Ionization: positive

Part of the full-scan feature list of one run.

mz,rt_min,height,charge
846.1,126.00,3.9e5,-
1202.1,126.00,3.7e5,-
1190.2,126.00,3.4e5,-
880.1,126.00,2.9e5,-
519.2,126.00,2.8e5,-
1251.2,126.00,2.5e5,-
934.3,126.00,2.4e5,-
445.0,126.00,2.3e5,-
1027.0,126.00,2.3e5,-
999.0,126.00,2.2e5,-
963.3,126.00,2.2e5,1
695.2,126.00,2.1e5,-
833.0,126.00,2.0e5,-
797.1,126.00,1.9e5,-
1137.2,126.05,3.9e5,-
803.2,126.05,3.0e5,-
778.2,126.05,2.9e5,-
677.6,126.05,2.9e5,-
673.4,126.05,2.3e5,-
967.1,126.05,2.3e5,-
394.3,126.05,2.2e5,-
839.7,126.05,2.1e5,-
836.4,126.05,2.1e5,-
483.6,126.09,4.1e5,-
779.1,126.09,3.7e5,1
987.9,126.09,3.5e5,-
967.9,126.09,3.4e5,-
418.3,126.09,3.2e5,-
689.6,126.09,2.9e5,-
833.5,126.09,2.8e5,-
783.5,126.09,2.8e5,-
577.1,126.09,2.7e5,-
465.8,126.09,2.7e5,-
647.7,126.09,2.6e5,-
440.7,126.09,2.5e5,-
606.5,126.09,2.4e5,-
865.0,126.09,2.2e5,-
995.4,126.09,2.1e5,-
1375.4,126.09,2.1e5,-
1275.4,126.09,1.9e5,-
